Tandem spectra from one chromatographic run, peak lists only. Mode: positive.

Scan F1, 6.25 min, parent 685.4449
top (> 50 %): [685.442]
mid (5–20 %): [290.981	682.437	346.781	123.037	280.970	381.308	683.443	645.446	371.096	478.667	206.898	365.153	639.904	353.192	353.260	240.852	283.101	360.757	430.670	376.702	461.074	518.022	518.663	666.468	517.782	515.173	619.363]

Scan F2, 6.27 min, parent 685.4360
top (> 50 %): [685.442]
mid (5–20 %): [184.888	80.947	376.088	641.180	515.376	683.515	191.031	465.405	371.102	218.145	450.900	240.850	255.158	333.244	270.273	511.086	558.913	162.907	275.084	408.873	256.861	444.856	500.278	682.861]
low (≤ 5 %): [617.388	644.562	190.898]

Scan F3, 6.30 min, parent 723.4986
top (> 50 %): [685.436]
high (20–50 %): [686.441	663.459]
mid (5–20 %): [495.260	687.438	607.391	80.947	664.437	723.503	664.462	721.430	195.974]
low (≤ 5 %): [140.068	609.327	563.309	609.398	505.849	721.132	331.899	551.332]

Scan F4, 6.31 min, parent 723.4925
top (> 50 %): [685.435]
high (20–50 %): [686.440	663.453]
mid (5–20 %): [664.457	607.395	551.310	495.270]
low (≤ 5 %): [665.459	552.328	687.431	676.992]

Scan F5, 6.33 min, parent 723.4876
top (> 50 %): [685.435]
high (20–50 %): [686.440	663.457]
mid (5–20 %): [607.385	664.468	495.270	687.436	608.388	551.333]

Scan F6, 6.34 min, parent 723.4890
top (> 50 %): [685.434]
high (20–50 %): [686.437	663.454]
mid (5–20 %): [495.265	551.330	607.399	664.454]
low (≤ 5 %): [665.479]

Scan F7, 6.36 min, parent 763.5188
top (> 50 %): [101.070]
mid (5–20 %): [421.873	206.921	503.441	418.728	425.944	620.558	82.944	327.837	504.171	607.385	324.146	436.771	558.602	561.172	501.894	265.774	353.167	593.429	295.956	551.377	591.779	597.134	401.139	570.657	225.874	671.845	678.959]

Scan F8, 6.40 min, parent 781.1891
top (> 50 %): [781.191]
mid (5–20 %): [373.094]
low (≤ 5 %): [356.070	504.101	429.087	372.108	224.067	556.701	355.072	778.527	371.103	281.044	298.078	521.151	301.060	359.073	207.024	123.088	124.083	445.113	495.274	430.084	303.049	438.832	82.946	116.108	300.035	645.414]

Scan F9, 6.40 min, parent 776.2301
top (> 50 %): [371.101	355.071	445.125]
high (20–50 %): [266.997	223.062	372.103	299.060	225.043	357.070	343.011	341.014	356.069	117.064	503.102	446.127	282.052	429.073	298.033]
mid (5–20 %): [204.988	269.859	389.113	281.048	415.025	457.820	381.796	358.062	370.720	373.104]

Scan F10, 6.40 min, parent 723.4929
top (> 50 %): [685.438]
high (20–50 %): [686.439	663.459]
mid (5–20 %): [664.458	607.391	551.326]
low (≤ 5 %): [552.330	687.452]

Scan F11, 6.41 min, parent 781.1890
top (> 50 %): [781.190]
mid (5–20 %): [371.095	372.100	355.068	357.067	373.101]
low (≤ 5 %): [356.072	447.116	341.020	297.081	225.042	223.071	299.057	266.998	446.123	430.096	521.132	431.080	281.056	256.827	335.868	359.038	432.083	445.118	446.091	505.095	374.096	295.124]

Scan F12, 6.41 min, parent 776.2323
top (> 50 %): [355.070	371.099	429.087	299.061	356.070]
high (20–50 %): [372.100	445.118	373.102	266.999	297.077	503.106	281.050	357.063]
mid (5–20 %): [300.060	341.025	298.080	342.021	415.032	223.061	285.008	772.663	360.034	374.081	116.116	776.242	282.050	224.067	389.111]

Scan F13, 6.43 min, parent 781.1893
top (> 50 %): [781.192]
mid (5–20 %): [372.096	357.066	373.095	355.069]
low (≤ 5 %): [299.059	371.103	359.031	447.126	446.121	341.016	356.072	430.082	223.058	448.122	445.119	158.967	286.008	343.008	504.124	225.058	222.077	74.977	285.018	295.149	431.089	427.754	664.488]

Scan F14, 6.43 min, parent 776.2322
top (> 50 %): [355.067	371.100]
high (20–50 %): [372.096	299.075	223.062	266.996	373.096	445.120	341.009	359.029]
mid (5–20 %): [356.071	283.048	281.047	447.114	147.064	285.010	519.141	167.051	298.085	207.038	429.062	370.729	430.102	357.052	429.098	164.026	242.848	358.064]

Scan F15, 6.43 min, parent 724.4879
top (> 50 %): [685.435	686.440]
high (20–50 %): [663.455	607.394]
mid (5–20 %): [495.263	551.326	664.454	687.444	665.464]
low (≤ 5 %): [552.328]

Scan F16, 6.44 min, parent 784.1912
top (> 50 %): [782.192	781.188]
high (20–50 %): [784.181]
mid (5–20 %): [484.982	781.637	759.038	140.059	274.879	343.173	346.783	184.077	551.328	179.081	437.199	569.742	469.144	125.081	289.072	360.036	468.969	565.730	225.044	454.112	668.980	357.069	390.794	439.229	180.842]

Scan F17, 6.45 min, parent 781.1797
top (> 50 %): [781.187]
mid (5–20 %): [356.065	447.116	551.322	240.927	711.088	355.062	444.665	779.220	184.073	299.063	454.003	495.295	706.033	342.687	742.982	613.663	357.068	194.066	342.794	518.694	434.765	162.047	400.751	756.576	269.872	338.735	569.646]

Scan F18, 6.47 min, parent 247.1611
top (> 50 %): [124.086]
high (20–50 %): [247.165]
mid (5–20 %): [165.115	80.947	107.970	125.080	206.143]
low (≤ 5 %): [148.088]

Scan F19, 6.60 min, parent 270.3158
top (> 50 %): [270.318]
mid (5–20 %): [185.211	80.947	153.018	82.945	261.054	86.940	189.111	191.002	124.084]

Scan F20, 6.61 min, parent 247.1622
top (> 50 %): [124.085]
mid (5–20 %): [247.162	125.086	165.113]
low (≤ 5 %): [188.997	187.092]

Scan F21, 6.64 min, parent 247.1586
top (> 50 %): [124.086]
mid (5–20 %): [129.940	189.992	82.943	206.141]
low (≤ 5 %): [217.871	148.089]

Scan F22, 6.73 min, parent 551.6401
top (> 50 %): [551.634]
mid (5–20 %): [286.089	239.083	198.839	231.056	359.055	350.809	270.772	326.733	398.994	252.155	510.973	355.770	200.861	208.884	326.405	529.988	350.967	434.178	490.221	206.890	323.150	340.990	374.310	378.035	371.801	501.815	549.252]

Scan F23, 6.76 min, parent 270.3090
top (> 50 %): [186.220	200.989	254.237	147.006	134.999	187.979	191.992]
high (20–50 %): [246.006	267.824]

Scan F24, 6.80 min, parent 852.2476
top (> 50 %): [371.105	298.078]
high (20–50 %): [357.069	299.060	341.027	356.071	223.060	167.057	297.078	429.087	355.071	372.099	281.049	374.101]
mid (5–20 %): [430.095	231.059	285.001	373.092	286.008	448.078	338.755	596.765	681.669	809.539	317.005	373.123	776.038	213.978]

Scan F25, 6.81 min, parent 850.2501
top (> 50 %): [355.069	371.101]
high (20–50 %): [429.087	445.112	281.054	299.063	356.067]
mid (5–20 %): [359.033	446.120	372.093	357.072	503.105	447.131	619.527	223.060	373.084	402.971	362.789	593.637	297.087	448.140	621.434	283.841	411.027	118.969	300.058	402.066	500.951]

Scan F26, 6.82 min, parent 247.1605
top (> 50 %): [124.086]
mid (5–20 %): [247.164	125.092	148.087	206.142	188.911]
low (≤ 5 %): [80.949	189.114	205.106	159.978]

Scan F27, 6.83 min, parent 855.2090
top (> 50 %): [855.205]
mid (5–20 %): [447.112	355.071	372.098	356.070	371.106	429.083]
low (≤ 5 %): [817.189	357.063	297.086	299.062	208.884	374.099	244.163	383.932	281.054	729.408	446.123	505.110	771.202	853.307	262.993	285.000	445.130	455.812	573.734	819.192	250.064]

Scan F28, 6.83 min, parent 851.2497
top (> 50 %): [371.103	355.066	356.072	299.063]
high (20–50 %): [429.094	373.087	359.029	298.084	431.093	447.121]
mid (5–20 %): [357.066	266.999	503.124	226.042	849.071	253.958	465.136	223.061	416.151	848.250	82.945	520.140	444.986	269.856	649.301	149.045	342.778	445.126]

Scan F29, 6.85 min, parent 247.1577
top (> 50 %): [124.087]
mid (5–20 %): [80.946	119.973]
low (≤ 5 %): [124.064	181.972	135.113	161.074	189.112	126.097	148.083	187.062]

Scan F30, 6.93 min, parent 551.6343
top (> 50 %): [551.628]
high (20–50 %): [298.348]
mid (5–20 %): [462.794	223.874	245.905	344.879	503.851	196.866	255.980	288.884	299.344	90.975	414.927	190.896	243.012	386.904	107.969	420.921	272.878	343.238	208.889	213.037	413.271	256.816	437.204	377.005	433.283	80.944]

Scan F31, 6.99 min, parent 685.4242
top (> 50 %): [685.434]
mid (5–20 %): [135.009	207.105	244.023	388.835	356.770	216.923	236.989	262.966	516.931	625.375	400.999	477.708	599.454	681.511	238.142	276.877	351.246	376.023	379.814	682.505	204.025	180.937	682.580	182.902	342.864	220.185	388.882]

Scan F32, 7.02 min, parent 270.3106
top (> 50 %): [270.312]
mid (5–20 %): [132.990	234.998	254.244	186.220	133.988	209.075]

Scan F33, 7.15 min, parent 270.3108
top (> 50 %): [270.314]
mid (5–20 %): [254.249	204.990	100.078	230.105	80.945	202.998	82.945	153.024]
low (≤ 5 %): [202.856]

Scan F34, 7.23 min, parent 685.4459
top (> 50 %): [685.438]
high (20–50 %): [107.967]
mid (5–20 %): [431.090	491.979	429.083	602.722	634.375	90.977	210.999	307.870	402.755	226.952	158.958	667.789	682.576	683.530	322.808	379.923	642.150	371.963	334.212	258.937	364.256	573.184	649.343	175.037	349.009	508.888]

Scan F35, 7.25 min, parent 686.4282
top (> 50 %): [686.438]
high (20–50 %): [256.822]
mid (5–20 %): [684.434	443.782	683.385	684.473	482.910	288.952	552.689	356.063	618.980	684.191	206.890	516.875	567.051	360.021	602.965	294.939	663.994	683.436	281.839	497.349	293.036	355.073	193.036	539.025	616.543	372.726]

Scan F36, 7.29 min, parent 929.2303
top (> 50 %): [929.233]
high (20–50 %): [437.195]
mid (5–20 %): [371.102	285.126	373.099	216.918	281.048	809.665	455.739	762.970	430.101	432.075	300.060	412.833	466.767	593.869	703.495	382.084	592.848	266.847	372.102	505.109	341.022	519.127	536.929	567.777	893.558	140.070]

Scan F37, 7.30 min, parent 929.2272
top (> 50 %): [929.232]
mid (5–20 %): [223.060	430.080	327.978	689.561	845.056	784.489	926.290	700.945	648.674	388.884	766.914	772.015	419.825	206.892	286.012	776.945	407.009	567.177	505.096	594.787	662.953	255.063	375.081	521.132	217.044	357.039	225.043]

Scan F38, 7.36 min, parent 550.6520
top (> 50 %): [298.344]
high (20–50 %): [133.985	113.130	296.322	535.753	192.922	384.760	184.890	287.151	315.931	352.902	132.985	412.198	428.776	216.979	548.350]
mid (5–20 %): [242.848	260.234	486.057	387.907]

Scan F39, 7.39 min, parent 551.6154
top (> 50 %): [298.346]
high (20–50 %): [218.916	206.893	512.313	280.887	172.979	442.838	90.976	336.950	128.952	282.867	80.947	198.953	361.241	412.871	309.867	493.232	284.816]
mid (5–20 %): [296.335	270.977	309.007	361.861	482.968	549.331	146.935	548.615	255.004	519.338]

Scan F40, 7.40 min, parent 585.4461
top (> 50 %): [585.440	184.891	82.944	208.892]
high (20–50 %): [150.931	320.169	567.098	238.055	582.318	312.823	426.993	418.964	128.954	379.163	401.885	457.718	457.889	162.021	294.938	318.777	430.761	374.872	187.108	216.923	456.829]
mid (5–20 %): [254.808]

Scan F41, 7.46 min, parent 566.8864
top (> 50 %): [226.953	158.962]
high (20–50 %): [430.914	282.278]
mid (5–20 %): [310.302	294.927	362.933	368.892	338.071	176.993	283.289	362.860	281.300	317.082	282.312	364.886	126.145	331.985	299.298	307.067	364.042	309.344	232.918]
low (≤ 5 %): [295.076	160.965	427.871	345.840	465.417]

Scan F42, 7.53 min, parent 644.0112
top (> 50 %): [644.011]
mid (5–20 %): [288.868	296.989	219.132	589.893	372.773	573.004	571.353	340.177	539.156	554.172	558.442	568.261	597.595	499.103	581.807	233.927	317.774	580.997	386.839	326.670	600.795]

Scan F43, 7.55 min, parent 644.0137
top (> 50 %): [644.011]
mid (5–20 %): [438.802	465.833	550.096	566.185	558.922	576.244	190.865	440.035	204.887	226.928	601.760	462.809	574.751]
low (≤ 5 %): [381.153	554.197	132.971	433.897	445.710	496.719	574.250]

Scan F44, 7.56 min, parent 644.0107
top (> 50 %): [644.014]
mid (5–20 %): [623.670	140.920	527.694	547.233	250.932	298.907	588.709	277.874	575.183	159.003	599.779	599.402	595.159	221.864	564.746	226.945	592.944	409.903	506.783	509.168]
low (≤ 5 %): [160.961	266.893	461.858	464.820]

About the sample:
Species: Homo sapiens
MS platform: maXis
Title: DrugMetabolism
Tags: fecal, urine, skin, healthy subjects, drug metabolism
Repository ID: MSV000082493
